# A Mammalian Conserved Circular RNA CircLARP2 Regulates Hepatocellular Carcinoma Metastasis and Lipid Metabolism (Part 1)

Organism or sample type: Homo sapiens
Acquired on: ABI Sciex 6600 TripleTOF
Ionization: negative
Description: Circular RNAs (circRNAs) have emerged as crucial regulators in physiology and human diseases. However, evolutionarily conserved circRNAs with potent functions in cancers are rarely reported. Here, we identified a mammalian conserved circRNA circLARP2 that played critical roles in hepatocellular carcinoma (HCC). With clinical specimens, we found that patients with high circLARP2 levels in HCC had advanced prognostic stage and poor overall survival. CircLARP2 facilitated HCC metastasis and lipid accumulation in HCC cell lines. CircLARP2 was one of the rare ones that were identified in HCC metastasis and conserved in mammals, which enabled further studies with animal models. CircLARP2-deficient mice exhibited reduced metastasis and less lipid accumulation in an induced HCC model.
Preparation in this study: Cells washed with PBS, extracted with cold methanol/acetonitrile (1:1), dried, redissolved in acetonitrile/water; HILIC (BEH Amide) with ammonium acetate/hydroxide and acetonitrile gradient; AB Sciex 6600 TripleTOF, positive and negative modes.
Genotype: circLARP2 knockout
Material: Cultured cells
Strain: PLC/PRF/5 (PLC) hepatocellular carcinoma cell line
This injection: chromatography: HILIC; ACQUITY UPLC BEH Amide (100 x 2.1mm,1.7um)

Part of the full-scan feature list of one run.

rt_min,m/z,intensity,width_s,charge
3.48,489.239,8.6e3,4,1
3.48,176.043,1.9e3,4,-
3.48,193.979,1.1e3,10,-
3.49,217.065,5.8e3,6,1
3.49,183.079,4.0e3,5,-
3.49,404.151,1.0e3,4,-
3.50,283.069,7.0e3,7,1
3.50,183.077,4.7e3,12,-
3.50,305.049,3.1e3,9,-
3.50,336.099,1.9e3,7,-
3.50,174.045,1.6e3,4,-
3.50,266.243,1.6e3,9,-
3.50,139.088,1.3e3,5,-
3.50,461.199,1.1e3,3,-
3.50,188.092,1.1e3,3,-
3.50,751.397,9.6e2,4,-
3.50,304.105,9.2e2,7,-
3.51,269.076,4.4e3,12,1
3.52,190.036,2.6e3,17,-
3.52,248.980,1.3e3,5,-
3.54,135.033,3.9e3,7,-
3.54,312.095,3.2e3,5,-
3.54,350.114,2.9e3,3,-
3.54,272.140,2.2e3,3,1
3.54,178.050,2.2e3,5,-
3.54,514.286,1.6e3,3,-
3.55,130.086,2.7e3,5,-
3.55,227.100,1.9e3,5,-
3.55,266.240,1.7e3,5,-
3.55,543.135,1.5e3,5,-
3.55,345.115,1.4e3,5,-
3.55,173.101,1.2e3,4,-
3.55,561.280,1.1e3,5,-
3.55,407.993,1.0e3,10,-
3.55,218.097,1.0e3,7,-
3.55,399.260,1.0e3,11,-
3.56,432.240,1.8e3,4,-
3.56,303.980,1.0e3,9,-
3.56,197.973,9.9e2,9,-
3.57,834.531,1.0e3,12,-
3.58,424.153,5.0e3,3,-
3.58,348.193,2.5e3,4,1
3.58,148.865,2.1e3,10,-
3.58,326.109,1.4e3,5,-
3.58,407.017,1.0e3,6,-
3.59,456.124,5.1e3,6,-
3.59,140.975,1.1e3,16,-
3.60,328.222,4.8e3,3,-
3.60,561.135,3.4e3,4,-
3.60,355.120,2.7e3,3,-
3.60,475.070,2.2e3,4,-
3.60,423.026,1.4e3,3,-
3.60,595.106,1.3e3,3,-
3.60,474.069,1.2e3,3,-
3.60,207.046,1.2e3,5,-
3.61,285.023,2.6e3,3,-
3.61,378.137,2.0e3,3,-
3.61,354.989,1.4e3,4,-
3.61,355.987,1.4e3,9,-
3.61,315.084,1.2e3,5,-
3.61,142.972,1.1e3,10,-
3.61,499.307,9.4e2,7,-
3.63,1143.648,1.9e3,6,1
3.63,195.976,1.9e3,17,-
3.63,358.199,1.6e3,4,-
3.63,382.486,1.2e3,5,-
3.63,383.481,9.7e2,8,-
3.64,597.299,1.4e3,4,1
3.65,142.050,2.6e3,5,-
3.65,449.202,2.5e3,4,-
3.65,193.977,1.4e3,10,-
3.65,303.979,1.2e3,6,-
3.65,515.994,1.0e3,10,-
3.66,442.131,3.7e3,3,-
3.66,293.149,2.9e3,4,-
3.66,148.045,2.1e3,6,-
3.66,356.985,1.9e3,14,-
3.66,301.982,1.6e3,6,-
3.67,275.103,8.3e3,3,1
3.67,265.121,5.1e3,4,-
3.67,196.027,3.3e3,3,-
3.67,364.190,2.1e3,6,-
3.67,263.103,1.9e3,6,-
3.67,215.072,1.6e3,4,-
3.67,245.060,1.4e3,8,-
3.67,441.137,1.3e3,5,-
3.69,229.120,6.9e3,4,-
3.69,124.991,5.3e3,2,-
3.69,278.083,5.0e3,4,1
3.69,300.041,4.7e3,4,-
3.69,162.024,3.4e3,5,-
3.69,157.061,3.2e3,3,-
3.69,125.070,3.1e3,3,-
3.69,266.024,2.6e3,4,-
3.69,152.002,2.4e3,3,-
3.69,177.034,2.4e3,6,-
3.69,385.243,2.3e3,3,-
3.69,176.039,2.2e3,3,-
3.69,146.044,2.1e3,3,-
3.69,148.862,1.9e3,14,-
3.69,210.018,1.7e3,3,-
3.69,158.083,1.6e3,3,-
3.69,334.114,1.5e3,4,-
3.69,137.988,1.4e3,3,-
3.69,513.163,1.2e3,5,-
3.69,571.290,1.2e3,4,-
3.69,82.954,1.1e3,7,-
3.69,329.115,1.1e3,6,-
3.70,266.089,7.2e3,4,-
3.70,344.060,7.1e3,3,-
3.70,144.869,5.6e3,12,-
3.70,146.866,5.5e3,14,-
3.70,221.385,4.4e3,3,-
3.70,198.954,4.1e3,5,-
3.70,631.312,3.9e3,3,-
3.70,119.049,3.0e3,3,-
3.70,107.050,2.9e3,3,-
3.70,192.032,2.7e3,3,-
3.70,79.957,2.7e3,5,-
3.70,177.038,2.5e3,6,-
3.70,270.056,2.4e3,8,-
3.70,251.302,2.4e3,3,-
3.70,302.065,2.1e3,5,-
3.70,218.093,2.0e3,8,-
3.70,205.045,1.8e3,3,-
3.70,261.084,1.5e3,4,-
3.70,199.068,1.5e3,4,-
3.70,319.057,1.2e3,5,-
3.70,518.276,1.1e3,6,-
3.70,340.225,1.1e3,9,-
3.70,388.101,1.0e3,4,-
3.71,234.080,8.0e3,5,-
3.71,258.919,7.5e3,3,-
3.71,128.892,7.1e3,12,-
3.71,259.128,6.2e3,4,-
3.71,94.924,3.8e3,6,-
3.71,344.180,3.5e3,5,-
3.71,154.064,2.7e3,7,-
3.71,162.041,2.6e3,5,-
3.71,197.129,2.6e3,4,-
3.71,463.221,2.5e3,4,-
3.71,195.040,2.3e3,4,-
3.71,78.959,2.3e3,3,-
3.71,227.069,1.6e3,5,-
3.71,74.024,1.5e3,5,-
3.71,262.785,1.2e3,9,-
3.71,347.051,1.0e3,9,-
3.71,164.070,9.3e2,3,-
3.72,190.037,7.0e3,5,-
3.72,215.138,3.5e3,4,-
3.72,298.071,2.4e3,5,-
3.72,167.049,2.3e3,5,-
3.72,219.845,2.2e3,4,-
3.72,161.841,2.1e3,6,-
3.72,261.056,1.8e3,6,-
3.72,255.822,1.6e3,4,-
3.72,260.137,1.5e3,4,-
3.72,166.832,1.5e3,6,-
3.72,213.018,1.5e3,5,-
3.72,268.800,1.5e3,8,-
3.72,159.844,1.4e3,6,-
3.72,163.838,1.3e3,8,-
3.72,158.939,1.3e3,3,-
3.72,264.786,1.2e3,4,-
3.72,122.976,1.2e3,3,-
3.72,215.101,1.0e3,4,-
3.72,183.138,9.8e2,6,-
3.72,266.805,9.4e2,6,-
3.73,153.067,6.4e3,4,-
3.73,123.056,6.2e3,4,-
3.73,431.197,5.1e3,4,-
3.73,164.837,3.6e3,18,-
3.73,157.123,2.9e3,6,-
3.73,100.004,1.6e3,6,-
3.73,138.021,1.4e3,4,-
3.73,204.087,1.3e3,3,-
3.73,256.058,1.1e3,8,-
3.73,280.034,1.0e3,4,-
3.73,143.109,9.4e2,5,-
3.74,116.928,4.7e3,5,1
3.74,135.894,4.3e3,6,-
3.74,153.868,2.9e3,7,-
3.74,99.925,2.8e3,7,-
3.74,121.028,2.0e3,5,-
3.74,134.047,1.6e3,5,-
3.74,171.137,1.5e3,4,-
3.74,248.972,1.5e3,9,-
3.74,238.913,1.1e3,4,-
3.75,141.017,2.8e3,4,-
3.75,155.864,2.0e3,6,-
3.75,182.930,1.3e3,4,-
3.75,157.906,1.3e3,6,-
3.75,429.236,1.2e3,7,-
3.77,218.103,4.5e3,4,-
3.77,279.066,1.7e3,3,-
3.77,133.050,1.2e3,7,-
3.78,270.974,4.0e3,3,-
3.78,247.077,2.1e3,10,-
3.78,151.060,1.5e3,4,-
3.78,255.035,1.2e3,4,-
3.79,243.966,3.2e3,6,-
3.81,87.009,7.0e3,5,-
3.81,193.813,2.5e3,7,-
3.81,522.281,2.2e3,3,-
3.81,222.015,2.0e3,7,-
3.81,179.058,1.1e3,3,-
3.82,293.030,4.8e3,7,1
3.82,115.020,4.4e3,8,-
3.82,193.815,1.5e3,9,-
3.82,196.809,1.3e3,4,-
3.83,88.753,5.7e3,6,-
3.83,396.075,5.3e3,5,-
3.83,248.992,4.5e3,4,-
3.83,301.045,2.8e3,6,-
3.83,185.467,1.1e3,5,-
3.83,114.024,1.1e3,9,-
3.83,247.994,9.2e2,4,-
3.84,71.014,7.5e3,5,-
3.84,274.012,5.4e3,4,1
3.84,111.056,5.2e3,3,-
3.84,186.462,2.9e3,8,-
3.84,459.014,1.8e3,4,-
3.84,291.055,1.7e3,6,-
3.84,372.089,1.1e3,4,-
3.85,568.262,2.7e3,4,-
3.85,171.139,2.2e3,10,-
3.85,277.026,1.5e3,5,-
3.87,403.048,1.5e3,4,-
3.88,819.468,1.0e3,4,-
3.88,620.285,1.0e3,3,-
3.89,151.060,3.3e3,8,-
3.89,239.985,1.6e3,6,-
3.89,156.011,1.1e3,5,-
3.90,524.294,8.1e3,5,1
3.90,171.027,1.3e3,3,-
3.90,544.270,1.3e3,5,-
3.90,147.067,1.1e3,4,-
3.90,546.281,1.0e3,5,1
3.91,243.063,5.5e3,4,-
3.91,597.302,4.1e3,3,1
3.91,523.281,2.5e3,6,-
3.91,73.030,1.4e3,8,-
3.91,138.020,1.4e3,18,1
3.91,243.967,1.3e3,9,-
3.91,808.460,1.1e3,9,1
3.92,201.802,2.1e3,8,-
3.92,153.029,1.4e3,6,-
3.92,269.977,9.7e2,5,-
3.93,217.052,2.2e3,7,-
3.93,153.867,1.6e3,11,-
3.93,144.104,9.3e2,7,-
3.94,270.976,3.1e3,10,-
3.94,180.051,1.8e3,5,-
3.94,217.049,1.6e3,5,-
3.94,221.844,1.3e3,13,-
3.94,275.058,1.3e3,13,-
3.94,116.931,1.1e3,12,-
3.95,254.089,8.7e3,4,1
3.95,352.107,1.6e3,5,-
3.95,202.073,1.3e3,4,-
3.95,221.840,1.2e3,7,-
3.95,247.014,1.0e3,7,-
3.95,171.024,9.8e2,5,-
3.95,98.025,9.2e2,19,-
3.96,199.073,6.8e3,6,-
3.96,623.316,5.6e3,5,1
3.96,496.270,2.8e3,3,-
3.96,643.289,1.9e3,3,1
3.96,291.017,1.1e3,3,-
3.97,625.332,2.0e3,4,1
3.97,103.040,1.4e3,9,-
3.97,129.018,1.4e3,5,-
3.97,571.284,1.4e3,6,1
3.97,176.038,9.9e2,6,-
3.97,330.163,9.2e2,5,-
3.99,217.002,3.8e3,7,-
3.99,494.253,1.8e3,5,1
3.99,611.321,1.3e3,3,1
3.99,609.305,1.3e3,4,1
3.99,287.059,1.1e3,4,-
3.99,305.039,9.9e2,5,-
3.99,613.344,9.7e2,3,-
4.00,165.020,6.5e3,3,-
4.00,620.296,6.0e3,3,-
4.00,121.029,4.7e3,7,1
4.00,684.296,1.0e3,4,1
4.00,607.290,9.7e2,4,-
4.01,192.052,6.3e3,10,1
4.01,657.280,2.7e3,3,1
4.01,329.062,1.4e3,5,-
4.02,197.056,3.1e3,5,-
4.02,190.036,2.1e3,10,-
4.02,153.066,1.6e3,5,-
4.02,123.055,1.6e3,5,-
4.02,343.056,1.1e3,5,-
4.03,217.004,3.8e3,12,1
4.03,527.166,3.2e3,7,-
4.03,585.303,2.6e3,5,-
4.03,595.288,2.5e3,7,1
4.03,564.302,1.8e3,4,1
4.03,655.263,1.7e3,3,1
4.03,289.003,1.5e3,5,-
4.03,171.028,1.2e3,8,-
4.04,294.036,2.3e3,10,-
4.04,255.821,1.8e3,10,-
4.04,321.056,1.1e3,8,-
4.05,283.032,2.0e3,6,-
4.05,219.845,1.8e3,13,-
4.08,366.108,2.8e3,8,-
4.08,233.153,9.4e2,19,-
4.09,276.077,4.5e3,8,-
4.09,344.948,1.1e3,3,-
4.10,414.087,3.6e3,3,1
4.10,569.274,2.2e3,3,1
4.11,635.339,3.7e3,5,1
4.11,261.042,2.2e3,4,-
4.11,222.029,1.2e3,4,-
4.13,231.135,6.9e3,3,-
4.13,390.142,3.5e3,5,-
4.13,429.153,3.2e3,3,-
4.13,317.102,3.1e3,5,-
4.13,246.073,3.0e3,6,-
4.13,163.565,1.8e3,9,-
4.13,285.084,1.2e3,5,-
4.13,187.108,1.0e3,4,-
4.14,116.051,5.6e3,5,1
4.14,159.093,4.9e3,5,-
4.14,142.065,4.2e3,6,-
4.14,347.113,3.9e3,5,-
4.14,277.017,2.7e3,5,1
4.14,103.056,2.2e3,7,-
4.14,247.066,1.4e3,4,-
4.14,117.020,1.4e3,3,-
4.16,307.083,4.4e3,3,-
4.16,171.138,1.7e3,21,-
4.16,102.056,1.7e3,3,-
4.16,280.103,1.6e3,7,-
4.16,100.040,1.4e3,5,-
4.16,140.036,1.4e3,11,-
4.16,330.099,1.4e3,4,-
4.16,306.087,1.3e3,3,-
4.17,419.108,6.3e3,3,-
4.17,344.132,6.3e3,5,1
4.17,445.126,6.1e3,5,-
4.17,368.107,5.7e3,5,-
4.17,353.104,4.0e3,3,-
4.17,132.014,1.6e3,4,-
4.17,72.009,1.5e3,6,-
4.17,383.144,1.3e3,4,-
4.17,395.107,1.1e3,5,-
4.18,160.063,3.2e3,6,-
4.18,483.085,1.9e3,5,-
4.18,238.006,1.7e3,3,-
4.18,201.030,1.2e3,5,-
4.18,315.098,1.2e3,5,-
4.18,149.044,1.0e3,6,-
4.18,1152.712,9.8e2,3,-
4.19,317.147,7.5e3,4,-
4.19,242.102,6.1e3,5,-
4.19,393.109,5.8e3,4,-
4.19,356.161,1.8e3,3,-
4.19,143.036,1.7e3,5,-
4.20,88.041,6.4e3,4,-
4.20,373.140,5.8e3,5,-
4.20,217.006,5.0e3,11,-
4.20,161.045,4.9e3,6,-
4.20,541.183,2.9e3,4,-
4.20,705.212,2.4e3,3,-
4.20,336.129,1.9e3,4,-
4.21,129.687,6.8e3,5,-
4.21,596.177,6.1e3,3,-
4.21,212.089,6.1e3,7,-
4.21,639.239,5.9e3,3,-
4.21,260.072,3.8e3,5,-
4.21,502.174,3.5e3,5,-
4.21,808.288,3.0e3,3,-
4.21,710.240,3.0e3,3,-
4.21,626.155,1.6e3,3,-
4.21,131.056,1.2e3,5,-
4.21,842.198,1.0e3,3,-
4.21,869.185,1.0e3,4,-
4.22,410.090,8.7e3,3,1
4.22,241.037,8.5e3,3,-
4.22,600.147,5.7e3,5,1
4.22,470.109,2.7e3,5,-
4.22,771.200,2.4e3,2,-
4.22,623.088,2.2e3,5,-
4.22,186.054,2.1e3,5,-
4.22,288.077,2.0e3,7,-
4.22,577.090,1.3e3,3,-
4.22,453.079,9.9e2,3,-
4.22,699.133,9.4e2,5,-
4.23,204.021,7.2e3,3,-
4.23,762.123,6.2e3,3,-
4.23,301.062,5.9e3,8,1
4.23,600.159,4.0e3,5,-
4.23,737.209,3.6e3,4,-
4.23,454.029,2.9e3,3,-
4.23,931.175,2.7e3,3,-
4.23,298.206,1.9e3,5,-
